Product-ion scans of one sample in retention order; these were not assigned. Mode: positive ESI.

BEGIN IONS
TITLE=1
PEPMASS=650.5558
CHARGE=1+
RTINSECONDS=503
199.169 3
211.094 5
213.185 3
227.200 100
282.315 30
492.550 4
520.581 13
522.596 3
538.589 4
END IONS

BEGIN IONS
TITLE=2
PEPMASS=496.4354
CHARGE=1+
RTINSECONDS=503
101.060 5
107.086 17
119.086 3
121.065 15
121.101 5
131.087 3
133.086 3
133.101 14
135.117 47
147.116 3
149.096 3
149.132 25
151.109 3
159.117 30
177.127 100
195.138 34
237.060 3
239.913 3
284.256 3
428.308 3
478.425 14
END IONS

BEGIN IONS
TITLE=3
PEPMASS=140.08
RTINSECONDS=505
116.972 100
122.071 42
123.092 5
140.082 62
END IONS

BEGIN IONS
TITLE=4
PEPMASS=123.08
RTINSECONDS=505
117.052 3
123.080 100
END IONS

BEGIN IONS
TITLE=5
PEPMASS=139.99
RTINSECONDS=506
116.972 100
122.071 43
123.092 6
139.988 4
END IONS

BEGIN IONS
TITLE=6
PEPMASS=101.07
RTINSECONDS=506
101.035 38
101.071 100
101.079 16
101.108 31
END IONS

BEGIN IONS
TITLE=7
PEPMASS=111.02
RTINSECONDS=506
102.957 100
END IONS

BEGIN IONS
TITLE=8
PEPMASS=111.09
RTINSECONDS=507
102.956 2
111.092 100
END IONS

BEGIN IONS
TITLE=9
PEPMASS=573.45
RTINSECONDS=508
109.101 4
111.117 3
123.116 4
133.101 2
195.099 6
245.226 3
261.146 92
275.161 10
289.175 7
317.208 78
319.224 3
573.447 100
END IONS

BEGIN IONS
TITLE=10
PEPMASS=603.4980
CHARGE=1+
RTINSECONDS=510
109.101 2
227.200 20
230.998 2
291.155 3
305.171 2
319.187 73
320.227 2
321.239 27
603.497 100
END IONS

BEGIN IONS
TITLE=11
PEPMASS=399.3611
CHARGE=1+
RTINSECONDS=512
107.086 11
109.065 100
109.101 25
111.117 8
121.101 17
123.080 19
123.117 15
135.117 17
147.117 11
149.132 19
159.116 16
163.111 12
163.148 25
177.127 32
177.163 12
191.179 10
199.148 9
241.194 15
303.303 22
341.319 12
381.351 43
399.360 96
END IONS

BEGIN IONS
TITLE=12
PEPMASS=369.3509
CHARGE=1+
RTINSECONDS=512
105.070 17
107.086 16
109.101 57
119.086 17
121.101 18
123.117 25
133.101 23
135.117 57
147.117 96
149.132 33
161.132 85
163.148 17
175.148 35
189.163 17
203.179 22
215.179 17
229.195 15
243.210 20
247.242 14
259.242 22
287.274 14
369.351 100
END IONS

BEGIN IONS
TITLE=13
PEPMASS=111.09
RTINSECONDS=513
110.071 4
111.044 1
111.055 2
111.068 3
111.092 100
END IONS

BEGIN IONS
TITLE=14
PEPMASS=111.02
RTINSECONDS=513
110.071 4
111.044 1
111.055 1
111.068 3
111.092 100
END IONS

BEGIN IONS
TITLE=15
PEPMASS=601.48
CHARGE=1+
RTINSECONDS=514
197.011 2
213.006 3
214.985 6
229.001 16
247.012 3
317.172 10
319.224 89
395.366 2
601.476 100
END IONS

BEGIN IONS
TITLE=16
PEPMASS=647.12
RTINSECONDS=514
117.091 67
175.133 38
227.200 41
351.225 34
380.245 66
380.748 35
389.249 71
409.266 83
409.770 41
438.286 83
438.790 73
447.292 100
467.309 46
467.811 49
496.330 48
496.829 39
505.334 71
525.347 45
554.875 36
563.377 46
621.415 54
622.423 39
END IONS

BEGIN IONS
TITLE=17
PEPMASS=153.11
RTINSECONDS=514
109.076 3
109.102 2
110.072 27
111.067 2
111.080 14
111.092 24
112.087 94
126.103 4
135.117 5
136.087 34
153.113 100
END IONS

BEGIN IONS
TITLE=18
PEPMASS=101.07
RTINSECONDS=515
101.035 60
101.071 100
101.079 14
101.108 44
END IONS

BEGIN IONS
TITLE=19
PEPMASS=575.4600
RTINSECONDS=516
127.076 1
255.232 8
263.160 9
291.193 37
319.224 67
319.262 2
575.465 100
END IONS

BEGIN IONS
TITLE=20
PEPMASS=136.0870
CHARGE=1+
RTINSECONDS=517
108.056 1
109.011 2
109.076 25
119.061 9
136.087 100
END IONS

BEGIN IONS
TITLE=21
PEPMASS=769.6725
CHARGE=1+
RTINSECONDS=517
197.012 16
198.991 13
213.006 31
214.985 43
229.001 100
230.980 6
232.996 17
247.012 25
248.990 9
267.088 3
281.106 4
283.085 5
435.277 4
485.289 19
END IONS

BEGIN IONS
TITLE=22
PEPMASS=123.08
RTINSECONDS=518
123.044 3
123.079 100
123.092 53
123.117 10
END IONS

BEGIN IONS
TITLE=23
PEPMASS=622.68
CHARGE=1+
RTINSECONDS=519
227.201 7
228.204 5
240.268 4
254.284 95
268.299 6
282.315 100
296.331 12
464.520 7
468.508 3
492.550 75
494.565 25
510.561 33
520.582 4
534.596 4
622.681 2
END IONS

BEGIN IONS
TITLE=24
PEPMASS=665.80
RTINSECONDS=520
115.075 42
117.091 100
175.133 45
254.284 41
282.314 38
283.318 41
313.198 35
351.222 34
380.246 52
389.251 71
409.266 99
438.287 90
447.292 80
467.308 86
493.550 51
496.330 60
505.334 56
511.565 34
525.351 50
554.372 35
563.376 52
621.420 51
END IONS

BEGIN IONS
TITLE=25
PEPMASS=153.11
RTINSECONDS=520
107.086 3
109.076 4
109.101 3
110.071 20
111.067 3
111.080 12
111.092 25
112.087 100
135.117 3
136.087 35
153.113 87
END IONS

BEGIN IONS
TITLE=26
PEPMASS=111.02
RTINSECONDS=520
110.071 4
111.044 1
111.055 1
111.068 2
111.092 100
END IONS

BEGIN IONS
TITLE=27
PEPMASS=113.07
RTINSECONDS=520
113.060 26
113.071 76
113.084 12
113.090 81
113.107 100
END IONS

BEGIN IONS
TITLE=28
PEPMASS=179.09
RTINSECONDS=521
110.071 3
111.092 2
120.056 6
121.076 2
136.087 4
137.082 100
138.102 6
161.082 2
162.103 6
179.093 20
END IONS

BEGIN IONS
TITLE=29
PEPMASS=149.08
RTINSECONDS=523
105.034 65
107.061 12
107.086 2
108.056 15
108.068 8
109.064 2
121.028 17
121.101 1
122.071 52
131.049 4
132.056 2
140.082 16
149.082 100
END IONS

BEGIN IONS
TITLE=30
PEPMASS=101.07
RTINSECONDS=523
101.035 72
101.061 15
101.071 100
101.079 17
101.108 44
END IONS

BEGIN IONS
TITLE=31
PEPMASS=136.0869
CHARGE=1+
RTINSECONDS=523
107.061 1
109.011 1
109.076 29
119.060 5
126.086 1
128.954 1
136.087 100
END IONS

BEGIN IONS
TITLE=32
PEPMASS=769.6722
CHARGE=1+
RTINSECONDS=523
197.011 14
198.991 9
213.006 30
214.986 36
229.001 100
230.980 9
232.996 15
247.011 23
248.990 9
267.089 4
281.105 4
283.085 5
435.279 7
485.287 20
769.682 3
END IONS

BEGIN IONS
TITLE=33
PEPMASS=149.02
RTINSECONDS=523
105.034 42
107.060 6
108.056 8
108.068 4
109.064 1
111.044 1
121.029 16
121.101 1
122.071 34
131.049 4
132.056 3
140.082 11
149.023 100
END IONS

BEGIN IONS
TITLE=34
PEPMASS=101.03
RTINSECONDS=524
101.035 82
101.061 13
101.071 100
101.108 54
END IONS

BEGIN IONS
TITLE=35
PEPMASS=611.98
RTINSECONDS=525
133.086 11
167.055 9
169.052 2
177.112 2
221.084 3
239.095 16
240.095 6
241.092 7
283.263 100
284.265 22
285.009 18
286.010 7
287.007 18
299.061 15
300.061 8
301.059 10
346.974 2
355.069 15
356.069 12
357.067 27
417.036 2
420.993 10
END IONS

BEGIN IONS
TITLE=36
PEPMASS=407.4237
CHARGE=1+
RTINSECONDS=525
109.101 61
113.133 17
119.086 3
123.117 22
125.133 62
127.111 18
141.127 74
149.023 3
165.164 47
169.159 17
183.174 30
203.179 4
217.196 3
238.911 3
255.211 3
285.705 3
407.423 100
END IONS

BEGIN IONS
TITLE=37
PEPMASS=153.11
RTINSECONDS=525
101.011 3
109.076 4
110.071 17
111.080 9
111.092 20
112.087 100
117.960 5
135.117 3
136.087 31
153.113 72
END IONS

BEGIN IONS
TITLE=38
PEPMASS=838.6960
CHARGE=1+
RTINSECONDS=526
117.091 2
133.086 3
255.230 6
269.247 11
283.263 100
END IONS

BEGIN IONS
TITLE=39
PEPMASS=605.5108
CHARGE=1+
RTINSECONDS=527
255.231 100
256.235 79
321.239 17
605.512 79
END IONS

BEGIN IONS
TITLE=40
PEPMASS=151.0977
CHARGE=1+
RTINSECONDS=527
107.061 2
107.086 6
109.065 3
109.076 9
110.072 45
111.079 66
124.087 14
134.071 9
151.098 100
END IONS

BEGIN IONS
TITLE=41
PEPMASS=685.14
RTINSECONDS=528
115.075 56
117.091 100
175.133 32
313.198 22
351.224 27
380.245 44
389.252 71
409.266 62
438.287 86
438.789 24
447.292 87
467.308 75
496.329 65
505.334 57
506.339 23
525.347 50
563.374 58
583.392 30
621.417 60
622.420 28
679.459 80
680.465 29
END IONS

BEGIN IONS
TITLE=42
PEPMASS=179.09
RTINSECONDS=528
110.072 3
120.056 3
136.087 4
137.082 100
138.102 6
161.082 3
162.103 8
179.092 24
END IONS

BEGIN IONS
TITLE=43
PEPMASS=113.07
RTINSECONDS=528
113.060 10
113.071 67
113.084 18
113.090 85
113.107 100
END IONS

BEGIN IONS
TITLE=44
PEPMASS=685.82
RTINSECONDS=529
117.091 100
175.133 42
380.244 77
380.745 45
389.249 67
409.265 76
409.767 59
438.287 98
438.786 71
447.292 66
467.309 70
467.809 88
496.328 54
496.830 53
505.335 44
525.347 37
525.850 42
554.869 45
563.372 37
621.419 65
679.459 71
680.461 44
END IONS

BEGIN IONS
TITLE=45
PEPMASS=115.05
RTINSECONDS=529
115.050 94
115.076 29
115.087 34
115.095 100
115.123 11
END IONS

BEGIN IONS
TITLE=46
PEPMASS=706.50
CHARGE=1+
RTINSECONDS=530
255.231 4
269.247 6
283.263 27
383.139 4
439.202 20
495.265 100
551.328 45
607.389 11
END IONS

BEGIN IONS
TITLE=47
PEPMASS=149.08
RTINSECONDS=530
105.034 54
107.061 11
108.056 12
108.068 6
109.064 5
121.028 17
121.101 2
122.071 51
131.049 2
132.056 2
140.082 15
149.082 100
END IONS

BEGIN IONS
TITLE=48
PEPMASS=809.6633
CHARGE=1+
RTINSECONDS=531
101.059 2
121.101 3
164.148 3
251.130 3
251.202 2
283.262 35
284.266 29
809.672 100
END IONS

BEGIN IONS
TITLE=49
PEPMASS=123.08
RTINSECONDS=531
123.067 18
123.080 100
123.091 42
123.116 4
END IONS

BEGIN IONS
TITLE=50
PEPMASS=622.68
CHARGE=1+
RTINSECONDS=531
240.268 4
254.284 95
268.299 7
282.315 100
296.331 14
464.519 7
468.513 2
492.550 75
494.566 21
510.561 28
520.582 4
END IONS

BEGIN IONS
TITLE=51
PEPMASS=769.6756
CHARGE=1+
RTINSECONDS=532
197.012 17
198.991 11
213.006 30
214.986 40
217.001 3
229.001 100
230.981 7
231.016 3
232.996 17
247.012 23
248.991 6
267.089 4
281.106 5
283.083 3
297.100 3
435.276 3
447.348 3
485.287 4
END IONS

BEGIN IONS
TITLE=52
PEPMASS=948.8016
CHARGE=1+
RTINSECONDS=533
197.011 14
213.006 28
214.986 27
229.001 100
232.996 9
240.983 13
247.012 19
254.963 21
254.998 18
256.978 9
267.090 15
268.979 11
281.106 17
283.084 13
297.101 9
325.078 19
339.093 10
435.276 11
449.292 8
493.263 10
601.485 66
769.672 68
END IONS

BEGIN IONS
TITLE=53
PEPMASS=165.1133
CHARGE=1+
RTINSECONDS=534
105.034 2
107.061 6
109.076 5
109.101 1
110.072 2
111.080 5
111.092 12
112.087 2
119.085 2
122.071 21
123.067 10
123.092 10
124.051 4
124.087 62
125.095 11
136.087 2
137.096 2
138.102 3
147.081 2
148.087 31
165.113 100
END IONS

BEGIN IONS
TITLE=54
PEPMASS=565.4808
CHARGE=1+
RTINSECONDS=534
104.055 1
172.911 1
177.036 1
262.252 12
263.256 11
281.267 1
281.295 5
282.279 22
299.306 3
309.326 3
310.309 22
327.337 1
386.414 1
492.052 1
565.479 100
END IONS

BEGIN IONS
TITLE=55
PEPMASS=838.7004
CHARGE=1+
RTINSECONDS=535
255.232 11
283.263 100
END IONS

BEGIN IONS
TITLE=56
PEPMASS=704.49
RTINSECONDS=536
115.076 60
117.091 100
175.133 45
380.242 45
389.250 67
409.267 79
438.287 72
447.291 87
467.310 53
496.330 60
505.336 46
506.337 27
525.354 47
554.368 36
563.377 42
564.379 28
583.389 32
612.411 29
621.418 55
622.419 32
679.461 61
680.461 27
END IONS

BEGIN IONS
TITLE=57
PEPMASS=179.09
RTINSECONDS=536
110.071 4
120.056 4
136.087 4
137.082 100
138.102 5
162.102 6
179.093 21
END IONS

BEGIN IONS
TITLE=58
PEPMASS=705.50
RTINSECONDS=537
115.075 58
117.091 100
313.197 24
380.245 54
380.747 61
389.251 61
409.266 83
409.767 92
438.286 72
438.788 84
447.290 62
467.308 31
467.805 30
468.312 67
496.829 51
497.328 30
525.349 73
525.850 71
526.352 65
554.878 26
555.378 26
563.379 34
END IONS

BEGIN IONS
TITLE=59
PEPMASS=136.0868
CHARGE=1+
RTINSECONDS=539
107.061 2
108.055 1
109.076 30
119.060 8
121.064 1
121.088 1
136.087 100
END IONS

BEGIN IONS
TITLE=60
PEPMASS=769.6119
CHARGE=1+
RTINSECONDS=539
197.011 6
198.991 5
213.006 12
214.986 16
229.001 38
230.980 3
232.996 6
247.012 9
248.991 4
267.090 2
281.105 1
283.085 2
435.277 1
769.613 100
END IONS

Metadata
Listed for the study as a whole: Homo sapiens, Felis catus
Instrument: qExactive
Study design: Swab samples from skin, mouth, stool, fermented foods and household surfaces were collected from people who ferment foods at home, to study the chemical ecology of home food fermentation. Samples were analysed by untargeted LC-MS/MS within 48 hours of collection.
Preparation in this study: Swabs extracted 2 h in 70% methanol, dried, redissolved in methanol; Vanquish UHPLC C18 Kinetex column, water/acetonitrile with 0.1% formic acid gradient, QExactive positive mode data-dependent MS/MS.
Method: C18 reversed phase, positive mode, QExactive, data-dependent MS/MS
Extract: 70% methanol swab extract
Title: Fermentation Festival Samples GNPS
Repository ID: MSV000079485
